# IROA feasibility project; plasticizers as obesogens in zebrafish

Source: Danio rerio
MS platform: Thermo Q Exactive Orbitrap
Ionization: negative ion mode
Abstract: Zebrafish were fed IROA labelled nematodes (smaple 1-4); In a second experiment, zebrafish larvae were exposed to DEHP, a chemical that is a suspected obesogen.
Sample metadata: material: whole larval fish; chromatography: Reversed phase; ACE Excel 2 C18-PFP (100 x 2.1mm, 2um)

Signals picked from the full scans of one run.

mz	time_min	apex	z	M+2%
362.072	7.39	1.3e6	1	2
589.173	7.39	1.1e6	1	8
384.078	7.39	9.9e5	1	-
424.041	7.39	2.9e5	1	2
611.159	7.39	2.2e5	1	7
330.061	7.39	1.8e5	1	37
296.100	7.39	1.6e5	1	-
242.943	7.50	2.4e5	-	-
157.051	7.54	2.9e5	1	-
164.927	7.55	1.6e5	-	-
292.068	7.57	5.8e5	-	-
234.062	7.57	2.0e5	1	-
174.956	7.58	2.3e6	-	-
109.041	7.64	1.7e5	-	-
336.060	7.64	1.7e5	1	-
274.089	7.64	1.1e6	1	3
435.192	7.64	3.3e5	1	9
206.101	7.65	1.5e7	1	1
421.227	7.65	2.7e6	1	3
443.210	7.65	1.3e6	1	2
413.209	7.65	6.1e5	1	9
205.095	7.65	5.1e5	-	-
420.224	7.65	3.2e5	-	-
215.116	7.65	2.1e5	-	-
214.119	7.65	3.3e7	1	-
213.117	7.65	2.9e6	-	-
429.246	7.65	2.8e6	-	-
203.082	7.65	9.3e5	1	-
165.019	7.65	2.7e5	-	-
250.095	7.65	2.5e5	-	-
282.107	7.65	2.3e6	-	-
451.229	7.65	1.3e6	1	1
428.242	7.65	4.9e5	-	-
260.125	7.65	2.8e5	-	-
450.226	7.65	2.3e5	-	-
513.198	7.65	1.9e5	-	-
124.077	7.65	1.7e5	-	-
281.103	7.66	2.3e5	-	-
122.036	7.66	1.6e5	-	-
344.077	7.67	3.3e5	1	-
272.078	7.67	3.1e5	-	-
106.041	7.73	2.8e5	-	-
159.066	7.86	4.3e5	1	-
165.019	8.03	7.0e5	1	1
159.066	8.03	2.0e5	1	-
168.989	8.09	1.6e6	1	-
212.979	8.10	1.3e6	1	-
164.102	8.10	2.0e5	-	-
85.004	8.10	2.8e5	-	-
218.101	8.12	3.4e6	1	1
286.088	8.12	3.9e5	1	3
226.119	8.13	7.6e6	1	-
294.107	8.13	9.1e5	1	1
225.116	8.13	6.8e5	-	-
453.246	8.13	1.9e5	-	-
445.226	8.13	1.9e5	1	-
356.077	8.13	1.8e5	1	-
215.092	8.14	1.9e5	1	-
190.991	8.21	1.9e5	2	-
186.113	8.25	2.7e5	1	-
164.102	8.26	3.3e5	-	-
158.082	8.26	1.7e5	1	-
180.973	8.32	1.8e5	-	-
164.927	8.32	1.8e5	-	-
242.943	8.37	2.9e5	-	-
232.452	8.50	2.4e5	-	-
231.709	8.50	1.7e5	-	-
115.004	8.51	1.0e6	1	-
232.083	8.51	7.5e7	1	2
158.009	8.51	1.3e7	1	1
487.155	8.51	1.2e6	1	6
114.019	8.51	7.2e5	-	-
300.069	8.51	2.1e6	1	-
316.034	8.51	4.5e5	-	-
322.051	8.52	2.9e5	1	-
121.030	8.56	1.7e5	-	-
173.082	8.57	1.7e6	1	1
195.064	8.57	2.1e5	1	-
207.011	8.65	3.3e5	1	5
198.086	8.66	1.8e5	1	-
171.066	8.75	3.8e5	1	-
174.956	8.76	2.6e6	-	-
85.004	8.77	2.0e5	-	-
206.082	8.78	2.6e5	1	-
242.943	8.79	3.0e5	-	-
164.927	8.82	1.8e5	-	-
85.004	8.84	1.9e5	-	-
198.086	8.84	1.9e5	1	-
361.224	9.02	2.0e5	1	-
234.096	9.14	3.4e5	1	-
242.114	9.15	6.9e5	-	-
187.097	9.23	3.6e6	1	1
209.079	9.23	4.3e5	1	1
249.031	9.34	4.0e5	1	2
214.144	9.48	1.9e5	1	-
403.163	9.62	3.1e5	1	4
180.973	9.68	1.9e5	-	-
167.129	9.70	1.7e5	-	-
153.075	9.74	1.6e5	-	-
201.114	9.87	8.2e5	1	1
102.956	9.88	1.7e5	-	-
141.049	9.95	5.1e6	1	1
305.088	9.95	3.6e5	1	2
209.036	9.95	3.5e5	1	2
140.043	9.96	3.8e5	-	-
226.027	9.96	1.7e5	1	-
347.124	9.97	3.6e5	-	-
137.024	9.98	1.7e5	1	-
316.095	10.01	5.1e5	1	38
107.049	10.01	3.6e5	1	-
206.046	10.01	7.4e7	1	1
280.118	10.01	4.4e7	1	2
561.247	10.01	9.6e6	1	7
583.229	10.01	5.4e6	1	8
163.040	10.01	1.8e6	1	-
119.050	10.01	1.3e6	1	-
349.110	10.01	4.7e5	1	-
886.334	10.01	3.6e5	1	-
880.321	10.01	1.7e5	1	-
410.076	10.02	3.8e5	1	-
378.095	10.02	2.6e5	1	-
348.107	10.03	2.7e6	-	-
338.077	10.03	2.5e5	1	33
416.092	10.04	2.8e5	1	-
228.160	10.04	2.2e5	-	-
174.956	10.07	2.2e6	-	-
242.943	10.08	2.5e5	-	-
138.019	10.28	2.2e5	1	-
196.025	10.30	1.4e6	-	-
375.166	10.39	1.8e5	1	3
531.301	10.43	2.9e5	1	9
215.128	10.45	5.5e5	1	-
449.277	10.48	2.1e5	1	5
181.087	10.55	2.3e5	-	-
168.030	10.57	6.1e5	1	-
242.176	10.58	2.3e6	1	1
310.164	10.58	1.6e5	1	-
449.277	10.60	1.9e5	1	5
225.150	10.64	4.2e5	1	1
102.956	10.67	1.8e5	-	-
180.973	10.68	1.8e5	-	-
229.061	10.88	1.8e5	-	-
333.145	10.88	1.7e5	1	-
156.066	10.88	4.5e7	1	1
230.139	10.88	1.9e7	1	1
461.286	10.88	7.3e5	1	5
288.099	10.88	3.6e5	1	32
360.097	10.88	3.0e5	1	-
303.134	10.88	2.6e5	1	-
157.064	10.88	2.0e5	-	-
736.400	10.88	1.8e5	1	-
298.126	10.88	2.6e6	1	2
483.269	10.88	1.5e6	1	5
366.115	10.88	3.7e5	1	-
156.269	10.88	2.3e5	-	-
155.861	10.88	1.7e5	-	-
329.233	10.96	1.4e6	1	3
229.144	11.00	3.9e5	1	1
329.233	11.08	1.4e6	1	3
239.059	11.16	7.3e5	-	-
288.146	11.18	3.4e5	1	2
214.072	11.18	2.1e5	1	1
243.160	11.18	2.0e5	1	-
213.015	11.20	2.3e6	1	-
169.087	11.21	7.5e5	1	-
288.146	11.30	2.6e5	1	2
214.072	11.30	2.2e5	1	-
102.956	11.36	1.8e5	-	-
400.097	11.41	2.5e5	1	-
322.082	11.41	3.6e5	-	-
332.111	11.42	2.6e6	1	3
221.082	11.42	4.1e5	-	-
394.082	11.42	2.5e5	1	-
838.356	11.42	4.4e5	1	16
300.101	11.42	2.8e5	1	34
190.323	11.42	2.4e5	-	-
551.237	11.43	3.4e6	1	9
91.054	11.43	4.7e5	1	-
362.101	11.43	2.1e5	-	-
190.051	11.43	1.1e8	1	1
264.124	11.43	4.8e7	1	2
529.257	11.43	7.0e6	1	7
147.045	11.43	2.5e6	1	-
877.363	11.44	1.7e5	1	-
590.246	11.44	1.1e6	1	10
568.267	11.44	3.5e6	1	7
315.180	11.45	1.9e5	1	-
186.056	11.45	3.8e5	-	-
607.276	11.46	4.3e6	1	8
629.257	11.46	1.6e6	1	8
229.061	11.46	2.9e7	1	1
303.134	11.46	2.6e7	1	2
339.111	11.46	2.0e5	-	-
91.003	11.46	3.7e6	1	1
371.122	11.46	2.2e6	1	3
142.066	11.46	3.6e5	1	-
361.094	11.47	2.5e5	-	-
433.094	11.47	1.7e5	1	-
439.111	11.47	2.3e5	1	-
243.160	11.52	3.4e5	1	2
174.956	11.54	1.3e6	1	2
329.233	11.67	1.1e6	1	-
309.170	12.02	2.1e5	1	2
293.176	12.12	2.7e6	1	2
361.163	12.12	2.5e5	1	3
309.170	12.18	6.0e5	1	3
207.139	12.20	2.3e5	1	1
412.966	12.22	4.3e5	1	-
368.975	12.22	2.8e5	1	-
309.170	12.51	2.1e5	1	-
265.147	12.52	3.8e5	1	4
420.249	12.54	2.1e6	1	4
410.222	12.54	5.9e5	1	32
374.244	12.54	4.9e5	1	3
191.108	12.58	3.0e5	1	1
239.129	12.62	5.3e5	1	2
311.186	12.68	4.6e5	1	3
293.177	12.77	5.1e6	1	2
361.163	12.77	4.6e5	1	3
315.254	12.79	3.3e5	1	4
313.078	12.80	6.6e5	1	14
214.051	12.90	5.1e5	1	1
315.254	12.97	1.7e6	1	3
295.155	13.00	1.9e5	1	-
293.175	13.14	5.8e5	1	3
277.182	13.24	9.9e5	1	2
194.082	13.31	6.3e5	1	1
317.212	13.47	2.0e5	1	-
277.144	13.54	9.4e5	1	2
165.041	13.90	8.1e5	-	-
221.154	13.98	7.5e5	1	1
233.155	14.21	6.7e5	1	1
299.259	14.27	1.6e5	1	2
239.068	14.33	4.4e5	1	2
299.259	14.46	4.7e5	1	3
190.928	14.53	1.7e5	-	-
299.259	14.59	3.9e5	1	2
240.059	14.82	1.8e5	-	-
239.059	14.82	1.1e6	-	-
165.041	14.82	2.8e5	-	-
250.144	15.24	3.9e5	1	2
313.079	15.67	4.7e5	1	14
239.059	15.68	1.0e6	-	-
240.059	15.68	1.8e5	-	-
92.025	15.81	1.6e5	1	-
106.041	16.22	6.8e5	1	-
533.182	16.23	2.4e5	1	20
824.542	16.36	1.7e5	-	-
165.041	16.69	4.0e5	-	-
313.078	16.69	6.4e5	1	15
102.956	16.85	3.3e5	-	-
132.868	16.87	1.9e5	-	-
146.966	16.87	2.4e5	-	-
134.866	16.89	1.8e5	-	-
129.976	16.90	3.1e5	-	-
826.556	16.91	2.5e5	1	16
112.985	16.92	4.7e6	-	-
248.960	16.93	2.7e5	-	-
722.509	16.95	1.8e5	-	-
316.947	16.95	1.6e5	-	-
135.971	16.95	2.1e5	-	-
180.973	16.97	2.4e5	-	-
116.928	17.00	2.9e5	-	-
106.041	17.01	2.2e7	1	-
109.041	17.01	1.3e6	-	-
107.025	17.01	7.9e5	-	-
103.017	17.01	5.7e5	-	-
148.051	17.01	3.5e5	-	-
163.062	17.01	3.3e5	-	-
82.029	17.01	2.8e5	-	-
97.040	17.01	2.5e5	-	-
121.040	17.01	2.5e5	-	-
129.033	17.01	2.1e5	-	-
82.040	17.01	1.9e5	-	-
98.024	17.01	1.8e5	-	-
107.036	17.02	2.6e6	-	-
121.052	17.02	5.5e5	-	-
124.051	17.02	5.3e5	-	-
136.051	17.02	4.2e5	-	-
125.035	17.02	1.8e5	-	-
98.036	17.02	1.6e5	-	-
122.036	17.02	2.8e6	1	-
110.036	17.02	2.4e6	1	-
108.020	17.02	1.2e6	1	-
147.031	17.02	1.1e6	1	3
149.046	17.02	6.7e5	-	-
132.020	17.02	5.3e5	1	16
124.015	17.02	5.0e5	1	7
135.031	17.02	4.3e5	-	-
146.047	17.02	3.8e5	-	-
174.042	17.02	3.4e5	-	-
133.015	17.02	3.0e5	-	-
132.032	17.02	2.9e5	-	-
160.063	17.02	2.4e5	-	-
159.055	17.02	2.4e5	-	-
158.047	17.02	9.4e5	-	-
172.063	17.02	9.1e5	1	-
134.036	17.02	8.4e5	1	7
132.039	17.02	7.4e5	-	-
107.012	17.02	4.2e5	-	-
123.031	17.02	4.1e5	-	-
134.059	17.02	4.0e5	-	-
109.028	17.02	3.2e5	-	-
197.058	17.02	3.1e5	-	-
144.032	17.02	3.1e5	-	-
150.031	17.02	2.5e5	-	-
188.057	17.02	2.1e5	-	-
135.044	17.02	2.0e5	-	-
89.014	17.03	1.4e6	-	-
141.021	17.03	1.1e6	1	5
91.030	17.03	8.0e5	-	-
155.036	17.03	6.5e5	-	-
118.005	17.03	5.7e5	-	-
129.033	17.03	5.3e5	-	-
142.015	17.03	4.9e5	-	-
114.010	17.03	4.1e5	1	-
119.025	17.03	3.9e5	-	-
159.031	17.03	3.5e5	-	-
128.013	17.03	3.3e5	1	13
128.025	17.03	3.2e5	-	-
142.041	17.03	3.0e5	-	-
140.025	17.03	2.9e5	-	-
146.036	17.03	2.6e5	-	-
115.030	17.03	2.6e5	-	-
142.028	17.03	2.4e5	-	-
88.006	17.03	2.2e5	-	-
169.051	17.03	2.0e5	-	-
109.004	17.03	1.7e5	-	-
173.046	17.03	1.6e5	-	-
93.020	17.03	1.6e5	-	-
167.036	17.03	1.6e5	-	-
130.041	17.03	1.2e6	-	-
119.036	17.03	6.5e5	-	-
154.028	17.03	2.1e5	-	-
131.036	17.03	1.2e7	-	-
83.024	17.03	1.1e7	1	-
116.025	17.03	4.8e6	1	6
117.021	17.03	4.2e6	-	-
118.041	17.03	2.6e6	1	28
105.033	17.03	2.2e6	-	-
145.052	17.03	2.1e6	1	-
130.028	17.03	2.1e6	-	-
133.052	17.03	2.0e6	1	-
119.049	17.03	1.8e6	1	2
144.044	17.03	1.7e6	-	-
143.036	17.03	1.5e6	-	-
103.017	17.03	1.2e6	1	7
104.025	17.03	1.1e6	-	-
170.047	17.03	1.0e6	-	-
157.051	17.03	9.9e5	1	-
120.057	17.03	7.8e5	1	-
156.032	17.03	7.6e5	1	17
132.056	17.03	5.4e5	-	-
132.044	17.03	5.0e5	-	-
184.063	17.03	4.4e5	-	-
159.067	17.03	4.3e5	1	-
161.047	17.03	4.1e5	-	-
108.056	17.03	3.7e5	1	-
147.068	17.03	3.5e5	-	-
182.047	17.03	3.1e5	-	-
158.060	17.03	2.9e5	-	-
168.032	17.03	2.3e5	-	-
183.055	17.03	1.9e5	-	-
129.020	17.03	1.9e5	-	-
171.067	17.03	1.8e5	-	-
171.056	17.03	1.8e5	-	-
160.039	17.03	1.8e5	-	-
183.043	17.03	1.8e5	-	-
156.044	17.03	1.8e5	-	-
90.009	17.04	6.1e6	-	-
92.025	17.04	5.6e6	1	-
120.020	17.04	2.4e6	1	2
121.028	17.04	9.0e5	-	-
93.009	17.04	7.3e5	-	-
99.019	17.04	7.0e5	1	-
82.017	17.04	6.5e5	-	-
95.025	17.04	6.1e5	-	-
80.001	17.04	5.1e5	1	-
102.009	17.04	3.8e5	-	-
93.033	17.04	3.1e5	-	-
104.013	17.04	2.9e5	-	-
169.039	17.04	2.6e5	-	-
96.032	17.04	2.1e5	-	-
146.023	17.04	1.7e5	-	-
186.078	17.04	1.6e5	-	-
79.017	17.04	2.4e5	-	-
88.006	17.04	2.2e5	-	-
91.012	17.05	2.5e5	-	-
123.020	17.05	1.9e5	1	-
124.028	17.05	2.9e5	-	-
111.020	17.06	3.9e5	1	-
97.004	17.06	3.6e5	-	-
79.029	17.07	4.3e5	1	-
78.022	17.07	2.2e5	-	-
